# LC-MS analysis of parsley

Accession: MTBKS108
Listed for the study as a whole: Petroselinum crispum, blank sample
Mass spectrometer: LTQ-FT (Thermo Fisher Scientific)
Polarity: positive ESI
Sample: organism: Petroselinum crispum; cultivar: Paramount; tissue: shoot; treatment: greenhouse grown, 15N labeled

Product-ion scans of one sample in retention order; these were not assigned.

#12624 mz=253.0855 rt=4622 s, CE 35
Intense: 151.004 | Moderate: 235.076 / 225.047 / 238.064 / 129.033 | Faint: 217.059 / 197.188 / 151.991 / 239.063 / 211.086

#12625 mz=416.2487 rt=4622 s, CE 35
Intense: 380.858 | Moderate: 398.376 / 399.213 | Faint: 309.080

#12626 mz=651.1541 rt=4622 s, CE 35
Intense: 271.021 / 519.137 | Faint: 565.117 / 433.102 / 633.191

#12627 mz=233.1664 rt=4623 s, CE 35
Intense: 123.025 / 105.058 | Moderate: 148.959 | Faint: 212.200 / 85.029

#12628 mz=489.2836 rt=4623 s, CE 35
Intense: 325.264 / 471.255 | Moderate: 251.233 / 215.142 / 221.152 / 289.253 / 147.058 / 233.206 / 307.306 | Faint: 453.246 / 269.318

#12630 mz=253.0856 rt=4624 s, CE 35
Intense: 151.009 | Moderate: 235.139 / 238.062 / 225.104 / 128.921 | Faint: 196.911 / 211.033 / 185.124 / 239.097 / 207.122

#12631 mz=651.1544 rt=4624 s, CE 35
Intense: 271.090 / 519.193 | Faint: 565.130 / 433.056

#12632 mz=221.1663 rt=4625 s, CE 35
Intense: 123.998 / 122.982 | Moderate: 105.932 / 104.923 | Faint: 152.015

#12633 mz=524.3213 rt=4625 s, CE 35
Intense: 506.196 / 478.476 / 507.309 | Moderate: 340.302 / 514.668 / 420.131 / 233.137 / 481.147 / 489.150 / 309.287 / 342.316 / 285.881 / 376.866 / 403.103 / 466.440 / 375.324 / 455.065 / 339.109 / 522.135 / 470.362 / 392.370 / 362.217 / 323.303 / 388.813 / 496.169 / 187.938 / 425.933 / 269.282 / 419.377 / 464.064 / 329.850 / 372.284 / 472.734 / 414.814 | Faint: 450.164 / 492.235

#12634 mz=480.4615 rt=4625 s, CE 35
Intense: 462.293 | Moderate: 463.169 / 444.317 / 438.954 | Faint: 366.092 / 169.129 / 417.301 / 431.386 / 434.314 / 349.114 / 427.425 / 445.484 / 139.047 / 381.137 / 419.176 / 288.169 / 335.224 / 420.907 / 423.476

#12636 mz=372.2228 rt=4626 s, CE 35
Intense: 283.283 | Moderate: 354.268 / 355.028 | Faint: 341.119 / 312.289 / 337.181

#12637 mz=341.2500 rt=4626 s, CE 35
Intense: 323.311 | Faint: 247.218

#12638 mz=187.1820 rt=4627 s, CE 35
Intense: 116.989 / 118.086 | Moderate: 89.012 | Faint: 90.015 / 146.146 / 71.063

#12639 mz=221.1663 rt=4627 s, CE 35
Intense: 124.037 / 122.900 | Moderate: 105.940 / 104.893 | Faint: 194.092 / 152.002

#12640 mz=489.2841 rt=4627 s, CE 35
Intense: 472.309 / 326.363 | Moderate: 325.398 / 252.293 / 251.252 / 147.952 / 146.985 / 221.126 / 216.179 / 222.101 / 290.280 / 308.283 | Faint: 234.262 / 289.324 / 444.272 / 307.260 / 473.288 / 233.156 / 270.087 / 454.235 / 330.269

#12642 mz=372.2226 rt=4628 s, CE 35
Intense: 283.333 | Moderate: 354.299 / 355.037 | Faint: 327.205 / 326.328 / 210.265 / 311.950 / 256.150

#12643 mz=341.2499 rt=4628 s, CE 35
Intense: 323.266 | Faint: 247.306

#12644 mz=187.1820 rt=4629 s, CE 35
Intense: 116.986 / 118.006 | Moderate: 88.936 | Faint: 90.063 / 71.005 / 145.054 / 146.126

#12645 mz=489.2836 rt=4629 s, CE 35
Intense: 472.331 / 326.251 | Moderate: 325.237 / 146.930 / 221.046 / 290.297 / 252.223 / 251.211 / 148.043 / 216.137 / 234.185 / 222.186 / 215.098 / 233.191 / 308.273 | Faint: 454.435 / 289.187 / 365.167 / 473.267

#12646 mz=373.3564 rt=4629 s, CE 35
Intense: 355.191 / 187.213 | Moderate: 165.038 / 327.190 / 183.130 / 211.178 / 207.034 / 317.173 / 284.305 / 345.410 / 356.120 / 227.149 / 175.166 / 205.062 | Faint: 341.317 / 315.330 / 219.228 / 313.204 / 296.732 / 224.958 / 161.201 / 179.035 / 340.708 / 189.222 / 264.046 / 339.255 / 298.816 / 309.119 / 152.971 / 336.980 / 151.147 / 281.315 / 325.102 / 130.828 / 357.997 / 331.852

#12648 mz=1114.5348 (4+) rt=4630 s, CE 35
Intense: 1236.906 / 1430.106 / 1872.264 / 1391.201 / 1191.292 / 1372.746 / 762.738 / 911.809 / 1553.699 / 1420.212 / 1247.978 | Moderate: 1080.920 / 744.016 / 576.726 / 799.192 / 1754.165 / 1008.263 / 1371.627 / 984.750 / 1792.489 / 1573.042 / 1078.954 / 663.375 / 1819.471 / 1595.388 / 1392.913 / 1386.916 / 519.260

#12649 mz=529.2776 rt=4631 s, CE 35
Intense: 365.231

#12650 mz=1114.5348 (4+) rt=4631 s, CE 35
Intense: 1076.491 / 1440.789 / 1236.710 / 1754.634 | Moderate: 1342.629 / 1391.340 / 1647.943 / 1281.683 / 1096.809 / 1385.615 / 1039.054 / 1400.168 / 1828.351 / 1364.158 / 1392.046 / 1164.442 / 1320.396 / 1392.774 / 1080.814 / 1603.014 / 647.632 / 1043.544 | Faint: 1441.764 / 1020.096 / 1373.950 / 1760.922 / 1421.645 / 1192.159 / 1430.705 / 1429.939 / 1648.663 / 1166.682 / 1872.773 / 992.270 / 1505.056 / 430.985

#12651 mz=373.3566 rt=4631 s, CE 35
Intense: 355.292 / 187.175 | Moderate: 205.020 / 182.900 / 279.302 / 165.057 / 299.200 / 245.239 / 341.068 / 329.305 / 295.316 | Faint: 135.012 / 161.039 / 327.142 / 151.144 / 327.826 / 323.221 / 108.074 / 214.773 / 138.154 / 356.147 / 332.077 / 337.318 / 162.211 / 250.200 / 177.019 / 313.040 / 303.338

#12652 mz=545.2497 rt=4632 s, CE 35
Intense: 527.327 / 499.278 | Moderate: 480.911 / 209.132 / 266.749 / 413.022 / 526.105 / 240.941 / 426.222 / 525.245 / 477.340 / 528.307 / 510.027 / 387.405 / 382.731 / 498.405 / 376.119 / 207.088 / 467.115 / 447.455 / 354.964 / 197.066 / 512.003 / 509.217 / 385.048 / 424.135 | Faint: 491.247 / 501.429 / 162.944 / 327.338 / 403.212 / 260.166 / 411.081 / 325.293 / 269.005 / 415.344

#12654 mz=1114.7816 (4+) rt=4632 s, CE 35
Intense: 1440.520 / 1080.540 / 1390.931 / 1076.162 / 1753.901 | Moderate: 1372.849 / 1430.320 / 1828.361 / 1191.073 / 1391.640 / 1745.807 / 1864.386 / 1081.485 / 1373.466 / 1038.760 / 1213.331 / 1317.235 / 1823.663 / 860.983 / 1231.998 / 1133.548 / 1632.729 / 1384.473 / 991.504 / 1441.785 / 1100.815 / 1329.689 / 1363.310 / 952.223 / 632.354 / 1494.618 / 1431.037 / 1172.825 / 894.870 / 1312.530 / 1754.794

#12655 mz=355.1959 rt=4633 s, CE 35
Intense: 337.347 | Moderate: 326.400 / 331.216 / 313.298 / 327.278 | Faint: 313.990 / 267.140 / 309.234 / 295.234 / 298.147 / 297.093 / 323.096 / 310.185

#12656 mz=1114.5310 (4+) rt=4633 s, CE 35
Intense: 1076.025 / 1753.394 | Moderate: 1390.630 / 1430.477 / 1079.744 / 1081.326 / 1169.420 / 1391.850 / 1071.367 / 1080.560 / 1325.393 / 954.992 / 1552.964 / 1061.345 / 1495.047 / 1429.184 / 1014.351 / 1696.385 / 479.176 / 1384.296 / 1069.356 / 1611.033 / 1191.806 / 1646.746 / 1341.669 / 813.106 / 1280.305 / 1828.477 / 1163.297 / 1280.963 / 1191.080 / 1573.592 / 1436.888 / 1921.082 / 1241.599 / 1218.516

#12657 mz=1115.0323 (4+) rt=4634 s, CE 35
Intense: 1080.869 / 1281.673 | Moderate: 1076.446 / 1391.287 / 1441.006 / 1039.539 / 1647.074 / 1191.380 / 1043.746 / 1164.093 / 1336.094 / 1611.465 / 1280.971 / 1408.758 / 1134.058 / 1391.987 / 1069.841 / 1352.082 / 1169.975 / 1248.321 / 1440.310 / 1435.027 / 1068.915 | Faint: 1095.618 / 1801.361 / 1430.655 / 1697.179 / 1071.263 / 1828.632 / 1341.951 / 1182.381 / 431.238 / 1374.558 / 1077.195 / 1373.106 / 1192.023

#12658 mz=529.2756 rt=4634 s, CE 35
Intense: 365.274

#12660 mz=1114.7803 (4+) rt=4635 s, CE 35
Intense: 1391.050 / 1080.663 | Moderate: 1076.094 / 1281.491 / 1093.968 / 1754.200 / 1421.016 / 1429.982 / 1503.515 / 1190.568 / 1610.965 / 1032.412 / 1341.650 / 1078.855 / 1385.131 / 1039.125 / 1242.860 / 1664.162 / 1132.447 / 1191.687 / 1440.133 / 1248.366 / 1373.063 / 1096.278 / 1280.817 / 1335.698 / 1092.426 | Faint: 1828.154 / 1494.800 / 1412.635 / 813.540 / 1077.835 / 1131.487 / 969.994 / 1040.086 / 1697.078

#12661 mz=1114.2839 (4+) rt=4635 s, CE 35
Intense: 1439.675 / 1601.578 / 1280.520 / 1075.505 / 1079.963 / 1587.862 / 1001.666 / 1610.774 / 1341.709 / 1871.020 / 1241.533 / 1646.218 / 1097.772 | Moderate: 1312.694 / 999.993 / 1038.988 / 1827.250 / 1496.825 / 1081.098 / 1247.390 / 1503.266 / 1553.393 / 1096.092 / 1441.910 / 1493.772 / 1396.626 / 421.013 / 1325.416 / 1249.338 / 1316.726 / 891.248 / 1015.925 / 1552.751 / 1593.447 / 1430.299 / 1047.731

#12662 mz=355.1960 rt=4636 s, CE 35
Intense: 337.299 | Moderate: 313.080 / 327.273 / 314.094 | Faint: 267.053 / 319.237

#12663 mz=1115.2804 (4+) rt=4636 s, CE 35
Intense: 1081.032 / 1391.636 / 1076.525 / 1191.430 | Moderate: 1440.751 / 1281.176 / 1515.353 / 1385.326 / 1192.176 / 1647.234 / 1326.302 / 1697.402 / 1385.985 / 1039.270 / 1316.008 / 1170.423 / 1504.761 / 1698.467 / 1219.862 / 1648.229 | Faint: 1342.230 / 946.301 / 1754.496 / 1430.751 / 1169.429 / 1078.126 / 1595.456 / 1073.386 / 1746.138 / 1349.784 / 1872.851 / 1379.996 / 1040.199 / 1392.516 / 1393.301 / 1079.856

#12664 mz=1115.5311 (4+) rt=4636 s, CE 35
Intense: 1392.045 / 1081.180 / 1077.022 / 1392.986 | Moderate: 1326.963 / 1192.408 / 1219.940 / 1754.840 / 1164.793 / 1078.495 / 1276.040 / 1126.265 / 1689.557 / 1082.084 / 1648.951 / 1307.651 / 1072.233 / 1610.829 / 1170.422 / 1391.253 / 1441.611 / 1266.255 / 861.617 / 1746.488 / 836.570 / 1048.521 / 1430.909 / 1577.636 / 1430.276 / 884.334 / 896.722 / 1343.066 / 1374.370 / 1496.068 / 1511.287 / 1755.470

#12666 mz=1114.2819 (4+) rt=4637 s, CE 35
Intense: 1042.935 / 1080.761 / 1274.106 / 1035.958 / 1098.233 | Moderate: 1439.862 / 435.174 / 1232.005 / 1371.025 / 1190.786 / 1080.140 / 1428.768 / 1735.378 / 1503.103 / 1169.395 / 1241.728 / 1440.471 / 1069.432 / 549.210 / 1514.616 / 1191.657 / 1077.393 / 1384.319 / 1364.187 / 1336.157 / 1390.991 / 1189.979 / 1280.173 / 1182.081 / 1204.029 / 910.915 / 362.205 / 1383.700 / 1553.797 / 1557.467 / 1381.483

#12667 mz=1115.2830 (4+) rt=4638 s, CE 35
Intense: 1080.926 / 1391.450 | Moderate: 1076.403 / 1440.997 / 1191.445 / 1281.556 / 1385.784 / 1828.978 / 1754.484 / 1430.443 / 1434.638 / 1275.526 / 1647.448 / 1243.213 / 1039.370 / 1043.751 / 1164.434 / 1697.448 / 1077.256 / 1170.226 / 1062.940 / 1232.549 | Faint: 1441.746 / 1040.553 / 1372.087 / 1307.520 / 1326.068 / 1342.161 / 1072.200 / 1134.908 / 1248.570 / 1336.624 / 1387.757 / 1192.325 / 1083.270 / 1081.911

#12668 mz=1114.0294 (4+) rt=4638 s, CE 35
Intense: 1390.252 / 1269.092 / 1265.555 / 1293.505 / 1075.302 / 1371.558 / 1248.221 / 1237.326 / 1080.296 | Moderate: 534.355 / 1559.110 / 1429.188 / 1235.799 / 1074.023 / 1610.378 / 951.200 / 1314.035 / 1189.903 / 1771.523 / 695.544 / 1443.860 / 919.390 / 911.418 / 896.694 / 847.381 / 1200.215 / 1006.133 / 979.568 / 765.537 / 771.194 / 479.495 / 594.308 / 1992.839

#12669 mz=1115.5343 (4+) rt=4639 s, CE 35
Intense: 1392.021 / 1081.233 | Moderate: 1249.573 / 1326.333 / 1555.085 / 1082.010 / 1076.487 / 1385.821 / 1039.294 / 1077.263 / 1192.029 / 1030.337 / 1697.864 / 1067.824 / 1504.598 / 1364.133 / 1336.538 / 1373.108 / 1242.961 / 1689.686 / 1232.067 / 1170.433 / 1442.951 / 1612.243 / 1473.535 / 1078.254 / 1044.579 / 1219.838 / 1165.147 | Faint: 1315.623 / 1330.977 / 479.020 / 1320.855 / 1021.339 / 1897.807 / 711.202

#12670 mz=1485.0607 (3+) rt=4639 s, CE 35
Intense: 1440.262 / 1871.945 | Moderate: 1754.256 / 1391.064 / 1827.859 / 1753.649 / 1341.322 / 1696.798 / 1429.622 / 1610.942 / 1646.515 / 1696.033 / 1441.018 / 1430.706 / 1434.026 / 1391.814 / 1911.873 / 1372.368 / 1647.528 / 1828.780 | Faint: 996.907 / 1745.509 / 1553.550 / 1697.414 / 1434.653 / 1847.603 / 1381.434 / 1870.971 / 1326.542 / 1612.439 / 664.601 / 1425.613 / 577.405 / 1929.052 / 1426.615 / 947.537
